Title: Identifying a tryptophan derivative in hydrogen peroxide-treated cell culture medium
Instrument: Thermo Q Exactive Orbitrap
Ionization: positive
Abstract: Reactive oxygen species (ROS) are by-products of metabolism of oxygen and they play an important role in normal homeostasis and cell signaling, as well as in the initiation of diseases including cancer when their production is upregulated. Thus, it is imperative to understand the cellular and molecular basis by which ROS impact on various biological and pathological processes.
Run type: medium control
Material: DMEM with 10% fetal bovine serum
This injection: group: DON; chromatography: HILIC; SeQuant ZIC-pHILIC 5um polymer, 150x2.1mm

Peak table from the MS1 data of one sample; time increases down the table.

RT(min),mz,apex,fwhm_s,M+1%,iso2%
14.16,623.192,1.6e5,15,14,9
14.16,277.102,1.1e5,12,12,9
14.16,310.093,9.2e4,14,-,-
14.16,104.126,6.3e4,14,-,-
14.16,139.050,5.8e4,33,-,-
14.16,309.087,5.5e4,33,-,-
14.19,312.099,4.5e5,14,-,-
14.19,613.158,2.4e5,12,-,-
14.19,311.095,2.4e5,14,27,-
14.19,308.579,1.3e5,14,36,-
14.19,621.185,9.6e4,12,30,-
14.19,618.175,8.2e4,14,62,-
14.19,310.594,7.8e4,12,-,-
14.19,312.601,3.8e4,15,-,-
14.23,616.152,7.7e4,15,30,-
14.26,214.090,4.4e5,54,6,-
14.26,262.050,2.9e5,34,5,-
14.26,212.150,1.0e5,7,-,-
14.26,122.071,5.7e4,41,-,-
14.32,279.070,9.9e4,15,-,-
14.32,212.039,9.0e4,8,-,-
14.32,263.086,4.6e4,18,-,-
14.35,279.568,4.7e4,14,-,-
14.35,557.133,3.8e4,15,42,-
14.37,278.571,7.3e4,15,14,-
14.39,212.151,8.3e4,11,-,-
14.42,164.920,8.4e4,35,-,-
14.42,224.978,5.3e4,37,-,-
14.42,240.956,4.6e4,35,-,-
14.44,142.938,4.3e5,33,-,-
14.44,176.961,1.4e5,41,-,-
14.44,262.887,1.4e5,15,-,-
14.44,183.965,6.3e4,18,-,-
14.51,139.050,6.5e4,16,-,-
14.53,367.970,6.9e4,22,-,-
14.55,366.908,4.2e4,22,-,-
14.58,244.023,1.4e5,31,-,-
14.58,104.088,1.2e5,10,6,-
14.58,625.006,3.7e4,37,28,-
14.60,593.002,1.5e5,14,12,21
14.60,937.983,5.1e4,12,32,37
14.60,276.964,4.8e4,27,-,-
14.62,363.014,2.5e5,14,-,-
14.62,707.996,1.2e5,12,18,26
14.62,230.994,1.2e5,11,-,-
14.62,218.974,9.0e4,37,-,-
14.62,202.996,8.1e4,34,15,-
14.62,250.017,7.0e4,11,-,-
14.62,135.023,6.5e4,11,-,-
14.65,137.983,2.3e5,24,-,-
14.65,260.000,1.4e5,30,6,6
14.65,478.008,1.4e5,14,-,-
14.65,292.941,7.2e4,24,-,-
14.65,822.989,4.7e4,12,37,34
14.65,465.925,4.0e4,19,20,-
14.67,597.958,4.1e4,18,-,-
14.71,482.964,5.1e4,18,-,-
14.73,252.976,1.6e5,23,-,-
14.73,194.128,4.7e4,44,-,-
14.80,188.115,1.3e5,15,-,-
14.80,239.138,9.7e4,745,-,-
14.80,257.931,8.4e4,12,-,-
14.80,212.151,7.5e4,20,-,-
14.82,142.938,4.4e5,30,-,-
14.82,262.887,1.4e5,20,-,-
14.82,205.154,5.4e4,20,-,-
14.84,104.088,1.4e5,7,6,-
14.84,212.039,6.7e4,9,-,-
14.87,224.978,6.3e4,162,-,-
14.87,198.943,6.0e4,65,-,-
14.89,240.956,5.3e4,237,-,-
14.89,106.050,4.2e4,30,-,-
14.89,206.151,3.9e4,23,28,-
14.96,131.047,1.2e5,58,-,-
14.96,148.060,1.1e5,29,-,-
14.96,149.057,3.9e4,26,-,-
14.96,308.090,3.8e4,26,-,-
14.98,120.066,2.2e5,34,-,-
14.98,260.196,1.3e5,18,11,-
14.98,309.087,4.4e4,25,-,-
15.00,110.072,1.4e5,91,-,-
15.00,89.071,6.6e4,23,-,-
15.03,164.920,1.2e5,205,-,-
15.03,118.079,8.4e4,59,-,-
15.07,319.222,4.2e4,28,18,-
15.07,212.037,4.1e4,11,-,-
15.10,212.149,4.6e4,10,-,-
15.14,189.134,7.8e4,57,-,-
15.26,218.984,6.0e4,227,-,-
15.35,223.944,3.8e4,236,-,-
15.37,124.041,7.7e4,11,-,-
15.37,203.006,6.9e4,154,-,-
15.40,92.071,6.8e4,37,-,-
15.40,73.077,3.7e4,21,-,-
15.44,220.925,5.5e4,195,-,-
15.49,306.074,6.9e4,11,-,-
15.49,307.072,5.3e4,11,-,-
15.51,365.678,7.5e4,18,37,-
15.63,212.151,4.9e4,32,-,-
15.72,142.948,1.3e5,163,-,-
15.74,233.914,7.8e4,136,-,-
15.77,175.144,6.0e4,17,-,-
15.79,145.985,7.2e4,284,-,-
15.88,308.090,2.2e5,14,8,8
15.88,309.087,1.6e5,14,9,3
15.88,273.155,9.2e4,26,17,-
15.88,309.165,7.0e4,58,-,-
16.04,203.150,4.8e5,21,5,-
16.07,212.138,3.8e4,48,-,-
16.14,164.128,4.7e4,32,-,-
16.16,217.950,4.2e4,227,-,-
16.23,166.980,4.2e4,313,-,-
16.23,193.094,3.8e4,118,-,-
16.46,124.041,8.4e4,13,-,-
16.62,76.076,1.8e5,22,-,-
16.62,179.128,1.3e5,22,13,-
16.62,357.248,8.9e4,25,19,-
16.62,166.064,6.2e4,309,-,-
16.62,298.186,5.6e4,30,17,-
16.71,212.038,4.5e4,41,-,-
16.74,164.930,5.4e4,221,-,-
16.74,265.130,5.2e4,68,-,-
16.80,189.159,3.3e5,17,7,-
17.25,124.041,9.5e4,7,-,-
17.27,100.076,2.0e5,26,5,-
17.31,133.125,5.8e4,17,-,-
17.31,116.093,4.9e4,21,-,-
17.34,117.102,1.6e5,22,-,-
17.34,177.087,4.1e4,26,-,-
17.36,70.066,1.8e5,32,-,-
17.38,134.094,2.6e5,28,4,-
17.38,117.068,1.8e5,19,5,-
17.38,155.079,4.7e4,28,-,-
17.41,97.076,4.1e4,72,-,-
17.52,133.069,5.1e4,14,-,-
17.52,116.048,3.9e4,14,-,-
17.68,117.068,8.3e4,13,-,-
17.70,227.222,5.9e4,61,-,-
17.85,216.631,6.6e4,25,19,-
17.94,162.125,3.7e4,24,-,-
18.01,144.102,4.0e5,22,5,-
18.01,247.164,8.8e4,35,-,-
18.01,212.150,4.7e4,24,-,-
18.03,251.159,4.3e4,19,-,-
18.12,212.039,4.7e4,12,-,-
18.14,123.594,1.6e5,19,-,-
18.14,96.958,7.9e4,162,-,-
18.26,255.097,2.3e5,36,-,-
18.26,123.055,1.6e5,43,-,-
18.26,122.006,1.1e5,214,11,12
18.28,128.953,4.7e5,209,-,-
18.28,162.929,7.8e4,165,-,-
18.28,120.972,7.4e4,194,-,-
18.28,193.094,3.9e4,63,-,-
18.33,143.048,3.6e4,94,-,-
18.35,202.921,6.9e4,165,-,-
18.38,144.927,5.5e4,171,-,-
18.40,124.041,1.0e5,15,-,-
18.40,250.050,8.8e4,109,-,-
18.40,164.981,5.1e4,553,-,-
18.40,88.087,3.7e4,33,-,-
18.42,186.944,5.9e4,168,-,-
18.42,203.955,5.2e4,164,-,-
18.75,124.041,9.5e4,18,-,-
18.77,406.188,1.6e5,78,6,-
18.79,147.144,1.5e5,14,-,-
18.86,582.272,3.7e4,42,28,-
18.89,130.114,1.0e5,8,-,-
18.89,212.151,7.7e4,15,-,-
18.89,155.162,5.9e4,5,-,-
18.91,147.080,3.5e5,19,5,-
18.91,209.074,8.7e4,38,-,-
18.91,225.051,6.3e4,31,-,-
18.91,267.061,5.2e4,28,-,-
18.91,249.066,3.6e4,40,-,-
18.93,129.102,4.2e5,24,6,-
18.93,137.116,6.4e4,20,-,-
18.95,148.110,1.5e5,24,-,-
18.95,600.282,9.6e4,42,-,-
18.95,212.150,8.9e4,14,-,-
18.95,267.112,8.6e4,29,14,-
18.95,251.134,7.4e4,24,-,-
18.95,214.098,4.6e4,35,-,-
18.95,112.076,4.1e4,31,-,-
18.97,226.085,1.2e5,31,-,-
18.97,155.161,8.5e4,16,-,-
18.97,293.217,7.9e4,16,-,-
18.97,199.090,7.5e4,30,-,-
18.97,154.130,7.4e4,20,-,-
18.97,315.186,5.5e4,20,-,-
18.97,331.164,4.9e4,17,-,-
18.97,315.199,4.2e4,16,-,-
18.97,359.163,4.0e4,20,-,-
19.00,191.076,4.2e5,29,5,-
19.00,177.108,2.6e5,25,-,-
19.00,199.116,1.1e5,25,-,-
19.00,210.108,8.5e4,28,-,-
19.00,231.068,6.3e4,38,-,-
19.00,266.078,5.6e4,32,-,-
19.00,289.043,4.4e4,28,-,-
